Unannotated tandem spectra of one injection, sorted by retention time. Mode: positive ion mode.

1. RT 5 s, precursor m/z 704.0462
84.0808: 7
602.0180: 9
622.0237: 5
644.0083: 100
645.0143: 12

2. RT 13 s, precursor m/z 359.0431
132.0030: 29
146.0184: 12
199.9908: 44
204.0245: 21
255.0328: 29
257.0477: 15
269.0485: 100
270.0513: 14
301.0385: 38
359.0434: 72

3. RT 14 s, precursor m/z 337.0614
132.0027: 38
146.0186: 32
175.0445: 18
178.0085: 25
203.0766: 29
204.0238: 70
233.0510: 19
261.0452: 14
279.0557: 62
337.0614: 100

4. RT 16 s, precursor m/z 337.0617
132.0027: 74
146.0186: 54
175.0447: 33
178.0083: 31
203.0771: 31
204.0238: 86
233.0489: 31
279.0573: 91
289.0600: 17
337.0612: 100

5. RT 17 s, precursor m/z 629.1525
315.0798: 12
337.0619: 100
338.0638: 13

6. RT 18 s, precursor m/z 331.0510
150.0577: 5
169.0360: 14
182.0410: 10
196.0571: 6
203.0538: 9
224.9931: 5
271.0875: 14
329.0957: 100

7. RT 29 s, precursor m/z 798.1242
160.0755: 100
161.0790: 9
177.1014: 12
622.0292: 12

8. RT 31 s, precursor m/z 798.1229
160.0757: 100
161.0790: 10
177.1019: 20
622.0270: 16

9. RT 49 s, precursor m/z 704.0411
602.0226: 11
644.0110: 100
645.0071: 11

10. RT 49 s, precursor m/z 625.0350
477.9896: 5
540.0064: 12
622.0291: 100
623.0316: 19

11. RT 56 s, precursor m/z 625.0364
477.9897: 5
540.0052: 12
558.0162: 4
622.0287: 100
623.0319: 18

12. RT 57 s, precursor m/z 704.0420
602.0281: 19
622.0264: 5
644.0085: 100
645.0048: 11

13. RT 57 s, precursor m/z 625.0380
477.9899: 5
540.0062: 12
622.0287: 100
623.0319: 19

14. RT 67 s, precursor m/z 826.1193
188.0704: 33
189.0731: 4
205.0968: 13
622.0283: 100
623.0319: 14

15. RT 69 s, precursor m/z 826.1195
188.0705: 33
189.0735: 5
205.0966: 14
622.0290: 100
623.0314: 13

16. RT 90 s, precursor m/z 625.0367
477.9894: 5
540.0069: 12
622.0286: 100
623.0313: 19

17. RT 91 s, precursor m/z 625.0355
477.9888: 5
540.0063: 12
622.0286: 100
623.0314: 19

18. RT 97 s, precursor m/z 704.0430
84.0808: 6
450.8509: 4
494.9755: 5
539.9921: 4
602.0219: 15
644.0086: 100
645.0153: 13

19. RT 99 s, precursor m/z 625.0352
477.9898: 6
540.0065: 13
558.0175: 5
622.0288: 100
623.0315: 18

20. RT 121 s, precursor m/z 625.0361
477.9900: 5
540.0063: 12
622.0286: 100
623.0313: 19

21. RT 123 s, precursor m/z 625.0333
477.9898: 5
540.0062: 12
558.0163: 4
622.0289: 100
623.0318: 19

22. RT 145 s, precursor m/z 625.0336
477.9902: 5
540.0065: 11
558.0175: 4
622.0289: 100
623.0318: 19

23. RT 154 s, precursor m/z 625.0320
477.9890: 4
540.0066: 12
622.0287: 100
623.0317: 19

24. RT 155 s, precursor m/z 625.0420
477.9906: 4
540.0065: 11
622.0292: 100
623.0317: 19

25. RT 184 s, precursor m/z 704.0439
602.0131: 5
622.0360: 8
644.0099: 100
645.0166: 11

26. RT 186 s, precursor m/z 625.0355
477.9888: 4
540.0059: 12
622.0290: 100
623.0319: 18

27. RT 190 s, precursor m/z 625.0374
477.9889: 5
540.0063: 11
622.0290: 100
623.0319: 19

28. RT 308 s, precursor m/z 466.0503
126.0223: 10
161.1320: 11
213.1631: 5
290.0193: 100
291.0241: 11
292.0159: 25
337.2559: 13
341.2856: 8
412.2904: 9
430.2906: 17

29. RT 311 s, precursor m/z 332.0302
183.0671: 24
184.0748: 100
218.0371: 31
219.0435: 38
225.0385: 34
238.0481: 39
240.0031: 57
248.0088: 63
253.0704: 35
260.0078: 79

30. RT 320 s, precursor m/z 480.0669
304.0348: 100
305.0377: 16
306.0320: 32

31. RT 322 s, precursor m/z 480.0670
304.0349: 100
305.0379: 13
306.0323: 31

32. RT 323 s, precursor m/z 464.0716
113.0225: 5
126.0221: 6
227.1433: 4
288.0401: 100
289.0439: 18
290.0365: 36
319.2410: 6
337.2544: 10
412.2844: 14

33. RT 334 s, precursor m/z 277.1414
173.0517: 12
201.0462: 100
202.0511: 9
219.0569: 59
220.0590: 5

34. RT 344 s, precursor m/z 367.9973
218.0383: 5
260.0059: 5
286.0251: 16
287.0331: 8
288.0391: 100
289.0413: 14
290.0364: 34

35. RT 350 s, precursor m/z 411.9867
184.0753: 100
218.0357: 66
238.0484: 44
248.0082: 72
252.0625: 81
253.0705: 75
260.0092: 41
266.0176: 52
286.0242: 74
288.0372: 54

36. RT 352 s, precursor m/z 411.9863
183.0683: 49
184.0760: 100
218.0357: 66
236.0083: 44
238.0470: 49
248.0103: 41
252.0638: 77
253.0706: 92
266.0191: 53
286.0247: 57

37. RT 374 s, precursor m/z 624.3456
477.9902: 5
540.0060: 12
558.0157: 4
622.0285: 100

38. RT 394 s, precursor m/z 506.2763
192.0789: 15
194.0964: 25
207.0913: 22
233.1069: 19
235.0890: 42
235.1208: 21
237.1124: 100
238.1151: 13
277.1332: 15
305.1392: 19

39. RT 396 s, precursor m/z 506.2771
192.0805: 10
193.0892: 14
194.0963: 28
207.0919: 29
233.1072: 21
235.0913: 46
237.1133: 100
238.1148: 18
277.1350: 13
305.1396: 15

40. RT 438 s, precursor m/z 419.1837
146.9810: 16
147.1176: 2
203.0462: 4
221.0544: 6
285.1049: 5
321.1440: 5
341.1810: 2
419.1814: 100

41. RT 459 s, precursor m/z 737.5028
283.0212: 2
441.2838: 3
737.4988: 100

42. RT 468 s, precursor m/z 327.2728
77.0054: 12
105.0711: 8
186.2219: 100
187.2263: 18
327.2697: 10

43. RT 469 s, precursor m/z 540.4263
102.0903: 9
123.1159: 18
283.2634: 28
284.2675: 6
340.3224: 100
341.3249: 15
366.3387: 9
540.4231: 27

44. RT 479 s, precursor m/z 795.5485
795.5462: 100

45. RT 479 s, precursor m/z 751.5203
636.9410: 1
751.5183: 100

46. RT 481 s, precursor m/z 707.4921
707.3613: 1
707.4916: 100

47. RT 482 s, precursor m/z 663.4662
663.3682: 2
663.4664: 100

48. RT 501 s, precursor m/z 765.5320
254.8236: 4
308.7682: 3
765.5341: 100

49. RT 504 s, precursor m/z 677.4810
240.1456: 1
302.0191: 2
345.2367: 1
350.2558: 6
353.2684: 3
677.4809: 100

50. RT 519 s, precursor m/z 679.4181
219.1751: 5
677.4038: 11
679.4203: 100

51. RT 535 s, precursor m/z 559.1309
223.0658: 4
226.0448: 2
227.0375: 2
286.0147: 2
287.0105: 2
299.0643: 3
355.0697: 2
357.0654: 4
358.0711: 2
559.1310: 100

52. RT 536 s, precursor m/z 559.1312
223.0644: 6
225.0595: 5
281.1704: 3
287.0138: 4
299.0655: 3
300.0634: 3
301.0612: 5
356.0699: 3
357.0669: 10
559.1296: 100

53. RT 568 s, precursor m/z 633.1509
283.0548: 5
300.0693: 5
301.0540: 3
331.0980: 3
356.0726: 3
357.0677: 13
359.0231: 3
373.1051: 3
631.4596: 4
633.1497: 100

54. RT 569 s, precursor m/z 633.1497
223.0638: 4
285.0118: 3
300.0623: 3
301.0580: 3
355.0724: 4
356.0713: 5
357.0690: 10
358.0677: 3
361.0298: 3
633.1506: 100

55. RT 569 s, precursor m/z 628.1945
223.0636: 47
225.0425: 22
266.9996: 15
285.0102: 37
299.0617: 38
355.0695: 100
356.0720: 34
357.0671: 19
359.0280: 20
371.1015: 22

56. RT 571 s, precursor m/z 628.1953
223.0635: 59
225.0440: 17
266.9983: 14
281.0520: 17
285.0112: 33
299.0616: 44
355.0700: 100
356.0702: 36
357.0688: 19
359.0282: 24

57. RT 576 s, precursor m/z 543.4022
261.1457: 5
543.4025: 100

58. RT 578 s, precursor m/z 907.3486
786.2934: 3
907.3497: 100

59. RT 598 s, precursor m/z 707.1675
223.0620: 4
225.0591: 4
301.0656: 4
355.0697: 5
356.0690: 4
357.0686: 8
358.0686: 3
359.0283: 4
361.0265: 5
707.1670: 100

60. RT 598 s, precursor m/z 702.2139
223.0633: 42
281.0513: 15
285.0109: 20
299.0623: 38
355.0701: 100
356.0700: 30
357.0685: 19
359.0296: 37
371.1007: 21
429.0894: 26

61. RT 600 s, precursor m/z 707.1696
223.0631: 7
299.0626: 5
355.0707: 5
356.0698: 5
357.0693: 9
358.0673: 3
359.0284: 3
361.0281: 4
373.0992: 3
707.1688: 100

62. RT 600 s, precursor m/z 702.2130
223.0630: 43
225.0448: 19
285.0088: 40
299.0609: 39
355.0695: 100
356.0710: 34
357.0673: 21
359.0295: 41
371.1006: 26
429.0890: 21

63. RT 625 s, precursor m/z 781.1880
223.0650: 6
299.0634: 5
355.0697: 11
356.0713: 9
357.0674: 10
360.0286: 5
361.0280: 4
371.0988: 6
431.0841: 5
781.1871: 100

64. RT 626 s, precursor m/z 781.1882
223.0655: 5
285.0108: 6
299.0641: 7
301.0582: 5
355.0705: 15
356.0706: 14
357.0674: 15
361.0264: 6
371.1027: 6
781.1874: 100

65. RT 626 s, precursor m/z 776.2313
223.0629: 32
281.0500: 16
285.0101: 22
299.0627: 35
355.0703: 100
356.0698: 30
357.0683: 22
359.0300: 30
371.0996: 36
429.0900: 21

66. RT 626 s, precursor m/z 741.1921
149.0451: 33
167.0552: 27
239.0937: 20
281.0497: 35
299.0612: 100
300.0629: 25
341.0176: 20
355.0692: 23
359.0302: 44
415.0374: 25

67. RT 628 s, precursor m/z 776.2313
223.0640: 29
281.0514: 15
285.0093: 27
299.0622: 42
355.0694: 100
356.0714: 35
357.0683: 23
359.0301: 37
371.1005: 29
429.0885: 25

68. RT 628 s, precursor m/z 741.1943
147.0647: 21
149.0446: 39
167.0568: 17
239.0950: 31
281.0522: 44
299.0624: 100
300.0622: 24
341.0173: 21
359.0275: 63
415.0370: 34

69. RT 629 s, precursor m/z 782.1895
73.0473: 3
223.0641: 3
299.0592: 7
301.0586: 5
355.0706: 8
356.0709: 8
357.0680: 10
359.0341: 5
361.0348: 3
782.1878: 100

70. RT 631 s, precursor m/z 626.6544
190.8989: 6
355.0703: 8
415.9705: 7
478.0040: 9
478.9996: 7
541.0097: 12
542.0068: 6
622.0260: 7
623.0320: 100
624.0335: 75

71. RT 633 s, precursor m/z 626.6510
393.9704: 6
476.9981: 8
477.9876: 8
479.9971: 8
541.0110: 18
542.0096: 8
559.0224: 8
623.0314: 100
624.0360: 97
625.0391: 13

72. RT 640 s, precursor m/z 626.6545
190.8982: 6
353.9584: 5
355.0699: 8
477.9893: 8
478.9918: 6
541.0099: 18
622.0250: 8
623.0336: 100
624.0328: 84
625.0349: 18

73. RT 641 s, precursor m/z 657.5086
191.0630: 5
319.2260: 7
323.1528: 8
339.2898: 6
657.5079: 100

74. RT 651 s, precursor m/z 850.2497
223.0636: 23
285.0094: 15
299.0611: 32
355.0701: 100
356.0710: 33
357.0682: 19
359.0273: 28
371.1003: 44
372.1008: 14
429.0887: 23

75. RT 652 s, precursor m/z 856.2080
299.0622: 21
300.0597: 20
301.0587: 17
355.0692: 45
356.0679: 42
357.0675: 60
358.0679: 22
359.0285: 17
361.0285: 19
856.2072: 100

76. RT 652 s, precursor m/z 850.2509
223.0634: 19
285.0090: 16
299.0626: 34
355.0699: 100
356.0708: 30
357.0686: 20
359.0292: 32
371.1009: 39
372.1020: 13
429.0878: 24

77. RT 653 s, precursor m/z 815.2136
149.0434: 21
221.0846: 20
225.0438: 20
239.0957: 38
285.0119: 23
299.0609: 59
355.0696: 100
356.0708: 35
357.0692: 20
359.0289: 25

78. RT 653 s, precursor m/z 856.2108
223.0625: 18
299.0641: 26
355.0709: 65
356.0705: 51
357.0678: 63
358.0679: 27
359.0311: 20
361.0272: 25
373.0995: 20
856.2083: 100

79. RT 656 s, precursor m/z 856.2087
299.0646: 42
301.0610: 36
355.0718: 58
356.0704: 40
357.0688: 74
358.0686: 24
361.0283: 22
372.1015: 35
373.0987: 25
856.2045: 100

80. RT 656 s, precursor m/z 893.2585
167.0565: 19
281.0535: 18
299.0633: 42
355.0705: 100
356.0720: 28
357.0648: 30
359.0282: 41
371.0998: 29
429.0897: 25
430.0905: 18

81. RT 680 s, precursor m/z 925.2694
223.0633: 19
285.0095: 16
299.0618: 32
355.0696: 100
356.0696: 34
357.0673: 19
359.0292: 31
371.1007: 42
372.1013: 16
429.0875: 30

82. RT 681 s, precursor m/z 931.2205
301.0597: 18
355.0694: 38
356.0729: 28
357.0693: 48
358.0668: 20
361.0299: 19
371.1016: 19
373.1016: 18
929.2245: 100
931.2205: 74

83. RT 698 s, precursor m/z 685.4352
685.2726: 1
685.3159: 1
685.4354: 100
685.5691: 1

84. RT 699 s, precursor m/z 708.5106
439.1984: 14
495.2685: 72
496.2734: 22
551.3256: 91
552.3344: 37
607.3906: 100
608.3931: 38
609.3958: 10
663.4524: 68
664.4581: 39

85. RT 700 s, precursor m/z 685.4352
685.4351: 100

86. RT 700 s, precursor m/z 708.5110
439.2025: 20
495.2673: 74
496.2695: 35
551.3282: 100
552.3322: 32
607.3908: 98
608.3964: 39
663.4528: 74
664.4550: 39
665.4670: 10

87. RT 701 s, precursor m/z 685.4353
685.4353: 100

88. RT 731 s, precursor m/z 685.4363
64.9698: 4
80.9494: 6
135.0035: 4
156.9845: 6
216.9187: 6
337.1653: 4
355.0705: 5
685.4357: 100

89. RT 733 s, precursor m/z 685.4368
90.9757: 6
123.0438: 4
149.0184: 3
465.2392: 4
483.2250: 4
683.6240: 3
685.4376: 100

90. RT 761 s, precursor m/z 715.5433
123.0393: 7
158.9650: 15
216.9232: 8
226.9527: 10
252.9685: 8
647.5570: 100
648.5636: 28
649.5831: 7
713.4497: 7
713.6471: 7

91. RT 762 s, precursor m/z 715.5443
80.9480: 6
158.9631: 8
223.1266: 6
226.9532: 26
647.5582: 100
648.5569: 53
649.5718: 7

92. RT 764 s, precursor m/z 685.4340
135.0023: 5
148.9845: 5
161.0191: 6
162.0507: 6
176.0666: 6
209.0768: 4
226.9513: 7
227.9548: 4
343.2257: 5
685.4313: 100

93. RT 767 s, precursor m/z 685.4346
90.9750: 10
135.0016: 6
140.0648: 5
158.9625: 16
175.0373: 6
195.1002: 6
217.0809: 6
226.9496: 13
683.4351: 6
685.4344: 100

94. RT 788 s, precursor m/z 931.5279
158.9637: 10
216.9233: 5
226.9511: 28
286.9906: 100
287.9910: 5
305.0030: 11
362.9245: 7
430.9126: 5
456.8401: 7
931.5278: 93

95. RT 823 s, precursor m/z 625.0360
477.9893: 5
540.0064: 12
558.0174: 4
622.0289: 100
623.0322: 19

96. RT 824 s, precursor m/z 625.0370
477.9894: 5
540.0065: 12
622.0287: 100
623.0316: 19

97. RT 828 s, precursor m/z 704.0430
84.0810: 7
602.0208: 14
622.0474: 7
644.0118: 100
645.0142: 21
646.0106: 6

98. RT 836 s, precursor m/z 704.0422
602.0191: 9
644.0094: 100
645.0113: 14
646.0016: 4

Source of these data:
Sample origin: Homo sapiens
Acquired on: maXis
Run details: clinical group: AIDS; material: blood plasma; rerun: yes; extract: ethanol-water (9:1); method: C18 reverse phase, positive ESI, Bruker maXis Impact HD
Study: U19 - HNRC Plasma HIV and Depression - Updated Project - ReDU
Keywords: HNRC, Plasma, HIV, Depression
Accession: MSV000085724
